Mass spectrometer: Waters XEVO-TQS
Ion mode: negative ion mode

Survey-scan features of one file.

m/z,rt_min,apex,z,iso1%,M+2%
158.639,1.23,8.6e6,-,-,-
289.240,1.23,8.5e6,-,-,-
289.112,1.23,8.4e6,-,-,-
159.024,1.23,8.0e6,-,-,-
232.647,1.23,6.8e6,-,-,-
283.350,1.23,6.0e6,-,-,-
289.368,1.23,5.9e6,-,-,-
310.877,1.23,5.5e6,-,-,-
285.911,1.23,5.1e6,-,-,-
264.017,1.23,4.7e6,-,-,-
159.280,1.23,4.7e6,-,-,-
285.847,1.23,4.6e6,-,-,-
217.667,1.23,4.6e6,-,-,-
310.941,1.23,4.6e6,-,-,-
287.959,1.27,4.2e7,-,-,-
234.760,1.27,1.8e7,-,-,-
235.080,1.27,1.5e7,-,-,-
62.283,1.27,1.2e7,-,-,-
289.048,1.27,1.1e7,-,-,-
288.856,1.27,1.0e7,-,-,-
288.471,1.27,9.3e6,-,-,-
283.158,1.27,7.0e6,-,-,-
232.967,1.27,6.4e6,-,-,-
374.829,1.27,5.9e6,-,-,-
311.326,1.27,5.6e6,-,-,-
231.815,1.27,5.4e6,-,-,-
234.440,1.27,5.3e6,-,-,-
231.623,1.27,4.6e6,-,-,-
61.579,1.32,1.7e7,-,-,-
116.833,1.32,1.6e7,-,-,-
245.515,1.32,8.5e6,-,-,-
325.025,1.32,6.5e6,-,-,-
233.031,1.32,5.5e6,-,-,-
311.005,1.32,5.0e6,-,-,-
217.539,1.32,4.6e6,-,-,-
61.643,1.36,2.0e7,-,-,-
234.952,1.36,1.6e7,-,-,-
234.568,1.36,1.0e7,-,-,-
237.001,1.36,8.4e6,-,-,-
255.182,1.36,8.2e6,-,-,-
254.926,1.36,7.9e6,-,-,-
237.193,1.36,7.4e6,-,-,-
283.478,1.36,6.7e6,-,-,-
283.286,1.36,6.3e6,-,-,-
255.438,1.36,6.2e6,-,-,-
289.304,1.36,6.2e6,-,-,-
325.281,1.36,5.6e6,-,-,-
217.987,1.36,5.0e6,-,-,-
62.347,1.36,5.0e6,-,-,-
245.707,1.41,1.2e7,-,-,-
234.632,1.41,1.0e7,-,-,-
246.155,1.41,9.7e6,-,-,-
282.966,1.41,8.4e6,-,-,-
267.218,1.41,5.3e6,-,-,-
267.025,1.45,6.9e6,-,-,-
255.310,1.45,5.7e6,-,-,-
324.705,1.45,5.1e6,-,-,-
339.301,1.45,4.6e6,-,-,-
61.899,1.49,3.0e7,-,-,-
61.963,1.49,3.0e7,-,-,-
61.771,1.49,2.8e7,-,-,-
62.027,1.49,2.8e7,-,-,-
62.155,1.49,2.6e7,-,-,-
61.835,1.49,2.5e7,-,-,-
61.707,1.49,2.4e7,-,-,-
62.219,1.49,2.1e7,-,-,-
283.094,1.49,8.0e6,-,-,-
255.118,1.49,7.3e6,-,-,-
236.745,1.49,7.1e6,-,-,-
61.451,1.49,6.3e6,-,-,-
267.154,1.49,6.1e6,-,-,-
374.701,1.49,6.1e6,-,-,-
178.998,1.49,5.5e6,-,-,-
219.972,1.49,5.3e6,-,-,-
324.897,1.49,5.1e6,-,-,-
339.045,1.49,4.9e6,-,-,-
234.888,1.54,1.6e7,-,-,-
235.208,1.54,1.3e7,-,-,-
236.873,1.54,8.8e6,-,-,-
266.897,1.54,7.0e6,-,-,-
375.085,1.54,6.2e6,-,-,-
135.591,1.54,5.4e6,-,-,-
136.232,1.54,4.7e6,-,-,-
61.515,1.58,1.5e7,-,-,-
136.040,1.58,8.0e6,-,-,-
135.655,1.58,7.5e6,-,-,-
255.054,1.58,7.3e6,-,-,-
135.847,1.58,7.2e6,-,-,-
135.719,1.58,6.7e6,-,-,-
197.052,1.58,5.2e6,-,-,-
196.988,1.58,5.0e6,-,-,-
174.773,1.58,4.9e6,-,-,-
241.226,1.58,4.9e6,-,-,-
266.705,1.58,4.7e6,-,-,-
197.116,1.58,4.6e6,-,-,-
197.244,1.58,4.6e6,-,-,-
62.091,1.63,2.5e7,-,-,-
175.029,1.63,6.7e6,-,-,-
241.162,1.63,5.2e6,-,-,-
375.213,1.63,4.8e6,-,-,-
174.837,1.63,4.6e6,-,-,-
217.411,1.67,1.2e7,-,-,-
216.386,1.67,7.5e6,-,-,-
220.164,1.67,5.6e6,-,-,-
374.893,1.67,5.6e6,-,-,-
374.765,1.67,5.5e6,-,-,-
196.924,1.67,5.3e6,-,-,-
219.715,1.67,5.0e6,-,-,-
293.145,1.67,4.6e6,-,-,-
217.283,1.71,3.5e7,-,-,-
266.961,1.71,6.0e6,-,-,-
374.957,1.71,5.4e6,-,-,-
375.149,1.71,5.3e6,-,-,-
218.115,1.71,5.3e6,-,-,-
174.965,1.71,5.2e6,-,-,-
217.731,1.71,4.8e6,-,-,-
172.980,1.76,5.0e6,-,-,-
219.779,1.76,5.0e6,-,-,-
219.907,1.76,4.8e6,-,-,-
135.527,1.76,4.7e6,-,-,-
133.991,1.80,5.0e6,-,-,-
134.055,2.15,3.1e7,-,-,-
133.991,2.15,2.9e7,-,-,-
134.119,2.15,2.8e7,-,-,-
133.799,2.15,2.8e7,-,-,-
134.183,2.15,2.7e7,-,-,-
133.927,2.15,2.7e7,-,-,-
133.863,2.15,2.7e7,-,-,-
134.247,2.15,2.4e7,-,-,-
134.311,2.15,2.2e7,-,-,-
133.735,2.15,2.0e7,-,-,-
133.671,2.15,1.9e7,-,-,-
133.607,2.15,1.5e7,-,-,-
134.375,2.15,1.2e7,-,-,-
133.543,2.15,9.9e6,-,-,-
134.439,2.15,6.4e6,-,-,-
160.560,2.52,6.7e6,-,-,-
160.752,2.52,5.5e6,-,-,-
161.008,2.52,5.3e6,-,-,-
160.432,2.52,4.9e6,-,-,-
160.816,2.57,7.3e6,-,-,-
160.688,2.57,6.3e6,-,-,-
162.865,2.57,6.1e6,-,-,-
162.737,2.57,5.9e6,-,-,-
162.673,2.57,5.9e6,-,-,-
160.880,2.57,5.9e6,-,-,-
160.944,2.57,5.8e6,-,-,-
162.801,2.57,5.1e6,-,-,-
162.929,2.57,5.0e6,-,-,-
162.609,2.57,4.6e6,-,-,-
201.214,2.70,4.8e6,-,-,-
232.967,2.79,8.4e6,-,-,-
233.096,2.79,7.2e6,-,-,-
233.160,2.79,6.5e6,-,-,-
232.647,2.79,6.2e6,-,-,-
232.839,2.79,5.9e6,-,-,-
123.811,2.79,5.4e6,-,-,-
233.224,2.79,4.9e6,-,-,-
232.775,2.87,5.4e6,-,-,-
217.027,2.92,3.2e7,-,-,-
217.283,2.92,2.0e7,-,-,-
216.514,2.92,1.4e7,-,-,-
217.347,2.92,1.3e7,-,-,-
201.086,2.92,5.3e6,-,-,-
232.903,2.96,6.1e6,-,-,-
217.411,2.96,5.9e6,-,-,-
232.711,2.96,5.6e6,-,-,-
234.952,2.96,5.4e6,-,-,-
232.583,2.96,4.8e6,-,-,-
234.888,3.00,6.0e6,-,-,-
234.696,3.00,5.7e6,-,-,-
233.031,3.00,5.7e6,-,-,-
235.144,3.00,5.6e6,-,-,-
234.760,3.00,5.6e6,-,-,-
235.080,3.00,5.3e6,-,-,-
200.829,3.00,4.9e6,-,-,-
235.016,3.00,4.7e6,-,-,-
298.778,3.00,4.7e6,-,-,-
140.969,3.05,2.5e7,-,-,-
141.097,3.05,2.5e7,-,-,-
140.905,3.05,2.4e7,-,-,-
141.033,3.05,2.4e7,-,-,-
140.777,3.05,2.1e7,-,-,-
140.713,3.05,2.1e7,-,-,-
140.841,3.05,2.1e7,-,-,-
141.161,3.05,2.0e7,-,-,-
141.225,3.05,1.9e7,-,-,-
140.649,3.05,1.9e7,-,-,-
141.289,3.05,1.7e7,-,-,-
140.585,3.05,1.5e7,-,-,-
141.353,3.05,1.0e7,-,-,-
140.521,3.05,9.6e6,-,-,-
140.457,3.05,6.1e6,-,-,-
200.958,3.05,6.1e6,-,-,-
141.417,3.05,5.5e6,-,-,-
298.714,3.05,5.0e6,-,-,-
165.234,3.22,1.5e7,-,-,-
164.850,3.22,1.4e7,-,-,-
165.106,3.22,1.4e7,-,-,-
165.170,3.22,1.4e7,-,-,-
